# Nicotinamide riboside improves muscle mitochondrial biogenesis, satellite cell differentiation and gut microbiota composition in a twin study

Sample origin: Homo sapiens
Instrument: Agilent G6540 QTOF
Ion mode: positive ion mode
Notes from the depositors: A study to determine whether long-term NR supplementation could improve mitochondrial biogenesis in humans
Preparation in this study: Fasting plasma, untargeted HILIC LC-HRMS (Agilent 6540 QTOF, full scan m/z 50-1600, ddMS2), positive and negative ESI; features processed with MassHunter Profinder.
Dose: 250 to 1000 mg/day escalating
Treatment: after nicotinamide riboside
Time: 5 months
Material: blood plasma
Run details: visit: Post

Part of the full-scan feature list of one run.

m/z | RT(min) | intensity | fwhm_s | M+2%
311.312 | 8.57 | 4.1e2 | 16 | -
137.071 | 8.58 | 5.5e2 | 13 | -
239.148 | 8.59 | 4.4e2 | 5 | -
168.124 | 8.60 | 5.7e2 | 6 | -
103.050 | 8.61 | 7.7e2 | 6 | -
208.132 | 8.61 | 7.2e2 | 12 | -
199.130 | 8.61 | 5.6e2 | 4 | -
924.015 | 8.61 | 4.8e2 | 6 | -
90.935 | 8.61 | 4.0e2 | 20 | -
152.118 | 8.62 | 7.6e2 | 24 | -
378.324 | 8.62 | 5.6e2 | 9 | -
255.944 | 8.63 | 9.4e2 | 27 | -
279.159 | 8.63 | 6.4e2 | 12 | -
208.135 | 8.64 | 6.9e2 | 4 | -
237.230 | 8.65 | 6.4e2 | 6 | -
165.112 | 8.65 | 4.7e2 | 4 | -
428.338 | 8.66 | 4.9e2 | 16 | -
229.195 | 8.66 | 4.8e2 | 6 | -
214.252 | 8.67 | 6.5e2 | 4 | -
266.225 | 8.68 | 5.6e2 | 9 | -
111.055 | 8.69 | 4.1e2 | 15 | -
308.295 | 8.69 | 3.9e2 | 9 | -
145.076 | 8.70 | 6.7e2 | 13 | -
181.170 | 8.70 | 3.9e2 | 10 | -
336.325 | 8.71 | 5.9e2 | 4 | -
212.144 | 8.72 | 4.7e2 | 15 | -
340.354 | 8.72 | 4.3e2 | 7 | -
229.199 | 8.72 | 4.2e2 | 27 | -
316.319 | 8.74 | 4.7e2 | 12 | -
128.080 | 8.74 | 4.0e2 | 6 | -
239.148 | 8.75 | 5.2e2 | 6 | -
527.436 | 8.75 | 4.6e2 | 6 | -
166.122 | 8.76 | 4.7e2 | 6 | -
199.143 | 8.77 | 4.5e2 | 7 | -
364.335 | 8.78 | 5.4e2 | 8 | -
266.222 | 8.78 | 4.3e2 | 13 | -
276.195 | 8.79 | 9.8e2 | 8 | -
284.292 | 8.79 | 6.6e2 | 5 | -
237.233 | 8.79 | 5.4e2 | 9 | -
151.035 | 8.79 | 5.2e2 | 10 | -
137.070 | 8.80 | 4.9e2 | 8 | -
675.675 | 8.80 | 4.5e2 | 17 | -
211.003 | 8.80 | 4.3e2 | 7 | -
437.349 | 8.81 | 6.2e2 | 4 | -
339.903 | 8.81 | 4.3e2 | 6 | -
145.985 | 8.82 | 4.5e2 | 27 | -
225.130 | 8.83 | 4.5e2 | 7 | -
346.010 | 8.83 | 3.9e2 | 10 | -
708.508 | 8.84 | 8.6e2 | 8 | -
218.981 | 8.84 | 4.4e2 | 8 | -
209.200 | 8.85 | 4.1e2 | 5 | -
136.112 | 8.86 | 1.1e3 | 2 | -
243.287 | 8.86 | 4.6e2 | 7 | -
177.959 | 8.86 | 4.5e2 | 6 | -
226.184 | 8.86 | 4.0e2 | 4 | -
203.064 | 8.86 | 4.0e2 | 4 | -
369.382 | 8.86 | 3.8e2 | 18 | -
284.296 | 8.87 | 6.8e2 | 12 | -
199.131 | 8.87 | 5.9e2 | 10 | -
538.538 | 8.88 | 4.5e2 | 7 | -
312.364 | 8.89 | 7.7e2 | 6 | -
614.484 | 8.90 | 4.7e2 | 23 | -
658.507 | 8.90 | 4.3e2 | 26 | -
195.149 | 8.90 | 4.0e2 | 4 | -
104.070 | 8.91 | 8.8e2 | 6 | -
325.202 | 8.91 | 5.2e2 | 26 | -
227.175 | 8.91 | 5.0e2 | 9 | -
289.294 | 8.91 | 5.0e2 | 6 | -
165.112 | 8.91 | 4.6e2 | 9 | -
282.904 | 8.92 | 6.0e2 | 15 | -
288.290 | 8.93 | 1.3e3 | 65 | -
111.055 | 8.93 | 4.0e2 | 5 | -
437.342 | 8.94 | 6.4e2 | 7 | -
114.055 | 8.94 | 5.0e2 | 4 | -
123.055 | 8.95 | 4.2e2 | 8 | -
378.320 | 8.95 | 4.0e2 | 4 | -
394.164 | 8.97 | 9.3e2 | 20 | -
226.181 | 8.97 | 4.3e2 | 6 | -
325.198 | 8.97 | 4.2e2 | 4 | -
157.170 | 8.98 | 4.3e2 | 4 | -
203.063 | 8.98 | 4.1e2 | 7 | -
384.403 | 8.99 | 5.6e2 | 45 | -
316.320 | 8.99 | 5.4e2 | 10 | -
146.082 | 8.99 | 4.4e2 | 7 | -
210.163 | 8.99 | 4.3e2 | 5 | -
395.356 | 9.00 | 3.8e2 | 9 | -
780.628 | 9.01 | 4.3e2 | 6 | -
358.368 | 9.02 | 7.7e2 | 6 | -
424.362 | 9.03 | 7.5e2 | 29 | -
428.338 | 9.03 | 4.7e2 | 2 | -
103.050 | 9.04 | 4.4e2 | 8 | -
300.203 | 9.04 | 4.1e2 | 6 | -
211.002 | 9.05 | 5.6e2 | 6 | -
614.481 | 9.07 | 8.4e2 | 8 | -
208.135 | 9.07 | 8.0e2 | 8 | -
152.947 | 9.07 | 5.1e2 | 13 | -
336.323 | 9.08 | 6.9e2 | 24 | -
239.150 | 9.08 | 4.8e2 | 8 | -
419.314 | 9.08 | 4.2e2 | 12 | -
323.933 | 9.09 | 4.5e2 | 5 | -
